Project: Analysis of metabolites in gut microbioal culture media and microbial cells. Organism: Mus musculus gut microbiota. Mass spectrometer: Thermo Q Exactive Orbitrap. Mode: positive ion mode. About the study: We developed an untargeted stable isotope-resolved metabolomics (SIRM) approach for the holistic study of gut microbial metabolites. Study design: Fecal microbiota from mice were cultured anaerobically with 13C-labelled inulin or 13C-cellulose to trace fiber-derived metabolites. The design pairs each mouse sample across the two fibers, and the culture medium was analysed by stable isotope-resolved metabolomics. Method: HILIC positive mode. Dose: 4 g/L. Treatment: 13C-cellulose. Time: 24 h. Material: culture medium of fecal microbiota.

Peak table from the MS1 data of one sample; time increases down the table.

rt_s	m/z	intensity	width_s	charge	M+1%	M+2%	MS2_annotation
566	100.076	1.6e7	7	-	-	-
567	548.201	2.2e7	14	1	23	4
568	90.055	1.1e7	6	-	-	-
568	104.071	9.0e6	7	-	-	-
571	100.076	3.4e7	6	-	-	-
571	72.081	1.2e7	20	-	-	-
573	118.086	3.5e8	9	-	-	-
577	90.055	2.3e7	10	1	4	5
577	104.071	1.7e7	9	1	5	-	C4H10NO2+
577	72.081	1.2e7	7	-	-	-
580	118.086	6.8e8	7	1	0	-
580	89.108	7.0e6	7	-	-	-
583	101.060	1.1e8	13	1	6	-	C5H9O2+
583	119.090	3.9e7	19	1	5	-
584	118.086	6.7e8	9	1	0	-
584	100.076	7.3e7	16	1	5	-
586	537.221	2.8e7	13	1	25	4
586	72.081	1.2e7	10	-	-	-
587	420.142	5.7e7	13	1	18	4	C16H26N3O8S+
587	508.242	1.0e7	17	1	24	4
591	100.076	3.0e7	13	-	-	-
596	146.027	1.3e7	17	1	6	18	C5H8NO2S+
597	148.133	1.8e7	7	-	-	-
598	192.032	7.8e7	11	1	6	5	C6H10NO4S+
598	72.081	1.4e7	16	-	-	-
598	206.011	9.6e6	11	1	5	4	C6H8NO5S+
598	89.108	8.4e6	26	-	-	-
598	118.061	7.6e6	10	1	4	16
598	134.081	7.4e6	11	1	5	-
603	176.103	1.4e7	11	1	7	1	Citrulline, C6H13N3O3 [M+H]+
603	159.076	8.6e6	11	1	6	-
603	298.041	5.4e6	13	1	10	8	C9H16NO6S2+
607	244.140	9.7e6	14	1	10	3
608	148.133	3.9e7	24	-	-	-	C7H18NO2+
614	345.176	5.2e6	11	1	13	2	C14H25N4O6+
616	277.139	5.3e6	11	1	12	-
617	72.082	1.3e7	21	-	-	-
617	234.043	1.1e7	10	1	7	4	C8H12NO5S+
617	159.149	8.8e6	26	1	10	22	C8H19N2O+
623	134.081	2.0e7	14	1	6	-	C5H12NO3+
627	126.001	1.1e7	11	1	5	5	C5H4NOS+
627	144.011	1.0e7	7	1	6	5
627	89.108	7.3e6	21	-	-	-
627	258.144	6.6e6	11	1	12	-	C11H20N3O4+
627	188.001	6.5e6	44	1	8	5	C6H6NO4S+
629	269.135	7.5e6	13	1	10	-
633	72.082	1.4e7	11	-	-	-
633	89.108	7.2e6	11	-	-	-
633	253.118	6.9e6	11	1	12	-	C12H17N2O4+
639	244.140	5.3e6	11	1	10	-	C9H18N5O3+
643	178.017	1.4e7	16	1	6	5	C5H8NO4S+
643	132.011	1.0e7	14	1	5	4
643	74.097	7.6e6	70	-	-	-
646	235.038	5.1e6	11	1	8	4	C7H11N2O5S+
657	74.097	8.4e6	17	-	-	-
659	343.172	6.2e6	13	1	14	-
666	89.042	1.0e7	6	-	-	-
667	247.140	6.3e6	11	1	9	-	C9H19N4O4+
669	106.069	1.1e7	10	-	-	-	C4H12NS+
669	74.097	9.5e6	14	-	-	-
670	72.082	6.5e6	22	-	-	-
672	89.043	1.3e7	6	1	5	5
674	89.042	1.5e7	11	1	4	4
674	106.069	1.2e7	14	1	5	5	C4H12NS+
677	72.082	6.5e6	10	-	-	-
682	72.082	7.8e6	4	-	-	-
684	145.133	3.3e7	20	1	10	18
684	72.082	9.2e6	14	-	-	-
684	128.107	6.7e6	19	1	10	15	C7H14NO+
695	74.097	1.5e7	22	1	5	-
702	74.097	1.8e7	13	-	-	-
702	72.081	8.2e6	4	-	-	-
703	321.074	1.4e7	11	1	12	4	C11H17N2O7S+
705	72.081	1.1e7	17	-	-	-
705	395.972	7.2e6	23	1	10	22
705	89.108	5.7e6	19	1	5	1
709	416.990	5.2e6	13	1	13	17
710	147.140	6.7e6	17	-	-	-
719	72.082	9.0e6	6	-	-	-
720	89.108	5.2e6	7	-	-	-
722	226.155	5.9e7	23	1	12	-	C11H20N3O2+
725	212.139	9.5e7	24	1	11	-	C10H18N3O2+
725	195.113	8.9e6	24	1	10	-	C10H15N2O2+
727	392.031	1.0e7	11	1	11	18
729	364.000	2.7e7	13	1	9	17
730	240.965	1.6e7	11	1	6	14
733	74.097	1.2e7	20	-	-	-
733	121.065	8.3e6	29	1	10	-	C8H9O+
737	385.018	2.7e7	11	1	13	13
737	76.076	6.1e6	7	-	-	-
739	74.097	9.8e6	6	-	-	-
745	72.081	7.0e6	10	-	-	-
749	76.076	1.4e7	17	1	4	-
752	74.097	1.3e7	10	-	-	-
752	89.108	6.3e6	13	-	-	-	C4H13N2+
755	131.118	3.5e8	9	1	9	-	N-acetylputrescine, C6H14N2O [M+H]+
755	133.124	1.1e8	9	-	-	-
755	114.092	7.8e7	9	1	10	-	C6H12NO+
755	116.098	2.8e7	9	1	11	-
755	72.081	1.5e7	11	-	-	-
756	100.076	5.5e6	14	-	-	-
760	133.124	1.5e8	10	1	0	-
760	114.092	1.1e8	13	1	9	-	C6H12NO+
760	72.081	1.7e7	13	-	-	-
760	74.097	1.3e7	9	-	-	-
760	134.128	7.1e6	24	1	6	-
760	100.076	6.9e6	13	-	-	-	C5H10NO+
762	116.098	4.0e7	10	1	13	1
763	131.118	4.7e8	14	1	9	-	N-acetylputrescine, C6H14N2O [M+H]+
763	89.108	5.7e6	6	-	-	-
767	132.121	3.6e7	9	-	-	-
767	115.095	8.5e6	13	-	-	-
769	74.097	1.3e7	6	-	-	-
776	74.097	1.5e7	10	-	-	-
777	89.108	7.6e6	13	-	-	-	C4H13N2+
782	74.097	1.6e7	4	-	-	-
785	132.121	6.0e6	6	-	-	-
788	74.097	1.7e7	13	-	-	-
796	74.097	1.5e7	7	-	-	-
802	74.097	1.7e7	9	-	-	-
802	89.108	7.6e6	19	-	-	-
805	72.082	1.5e7	24	-	-	-
806	74.097	1.7e7	6	-	-	-
812	74.097	1.7e7	10	-	-	-
821	144.081	1.1e7	50	1	11	1
822	74.097	1.8e7	26	-	-	-
822	72.081	1.6e7	30	-	-	-
826	86.097	5.3e6	10	1	7	-	C5H12N+
831	89.108	7.9e6	10	-	-	-
838	86.097	1.1e7	27	1	5	-	C5H12N+
839	254.161	1.3e7	36	1	12	1
839	131.118	7.3e6	42	-	-	-	C6H15N2O+
841	74.097	1.9e7	10	1	5	-
841	86.097	1.1e7	9	1	5	-	C5H12N+
844	200.139	2.1e7	30	1	10	-	C9H18N3O2+
844	89.108	7.7e6	22	-	-	-
851	72.082	2.3e7	9	1	4	-
851	89.108	7.9e6	9	-	-	-
852	203.150	8.0e6	19	1	9	25	C8H18N4O2 [M+H]+
855	72.081	3.7e7	7	-	-	-
856	147.113	1.3e7	17	1	6	1
856	130.086	6.7e6	14	1	6	-
859	72.081	4.4e7	7	1	0	-
861	89.108	8.0e6	10	-	-	-	C4H13N2+
862	72.081	8.1e7	6	1	0	-
862	74.097	2.0e7	34	-	-	-
864	89.108	7.9e6	6	-	-	-	C4H13N2+
868	72.081	1.3e8	7	1	5	-
871	72.081	1.1e8	14	1	5	-
875	257.098	1.1e7	16	1	8	9
876	230.149	2.0e7	16	1	11	-	C10H20N3O3+
878	72.081	1.2e8	20	-	-	-
882	89.108	5.4e6	13	-	-	-
885	74.097	2.2e7	13	-	-	-
898	89.108	8.0e6	9	-	-	-	C4H13N2+
905	89.108	8.0e6	13	-	-	-	C4H13N2+
905	257.160	7.2e6	22	1	12	1	C11H21N4O3+
911	230.149	1.7e7	23	1	11	1	C10H20N3O3+
918	74.097	2.2e7	7	-	-	-
920	266.160	1.6e7	20	1	12	1
924	186.123	2.6e7	19	1	8	-	C8H16N3O2+
924	74.097	2.3e7	17	1	5	-
925	89.108	6.6e6	4	-	-	-
937	252.134	2.1e7	17	1	13	1	C12H18N3O3+
937	89.108	7.0e6	7	-	-	-
944	89.108	5.8e6	10	-	-	-
948	74.097	2.0e7	6	-	-	-
952	72.081	1.2e7	9	-	-	-
954	243.145	3.3e7	26	1	11	1
954	175.144	2.2e7	19	1	9	-	C8H19N2O2+
957	216.134	2.6e7	32	1	10	1	C9H18N3O3+
963	74.097	3.1e7	39	-	-	-
970	72.081	1.2e7	13	-	-	-
974	72.081	1.3e7	14	1	4	-
977	89.108	6.7e6	16	-	-	-	C4H13N2+
983	266.161	5.2e7	20	1	12	1
983	147.113	1.7e7	16	1	0	1
983	133.584	9.9e6	16	-	-	-
983	130.086	8.4e6	9	1	6	-	C6H12NO2+
984	84.081	5.6e6	7	1	6	1	C5H10N+
985	89.108	5.5e6	9	-	-	-	C4H13N2+
997	74.097	2.8e7	16	-	-	-
997	228.145	1.8e7	42	-	-	-	C9H18N5O2+
998	72.081	1.3e7	17	-	-	-
1000	89.108	6.9e6	20	-	-	-	C4H13N2+
1001	132.113	5.6e6	37	1	6	-
1014	123.055	5.7e6	42	-	-	-	C6H7N2O+
1017	89.108	6.3e6	14	-	-	-	C4H13N2+
1018	72.081	1.3e7	13	-	-	-
1023	74.097	3.1e7	16	-	-	-
1023	175.119	1.3e7	19	1	7	1
1029	72.082	1.1e7	6	-	-	-
1030	285.166	1.1e7	27	1	11	1
1030	89.108	5.6e6	4	-	-	-	C4H13N2+
1033	72.081	1.2e7	7	-	-	-
1037	74.097	3.0e7	20	-	-	-
1037	258.156	1.1e7	49	1	11	1	C10H20N5O3+
1037	89.108	6.7e6	29	-	-	-	C4H13N2+
1046	72.081	1.3e7	14	-	-	-
1054	74.097	3.0e7	11	1	5	4
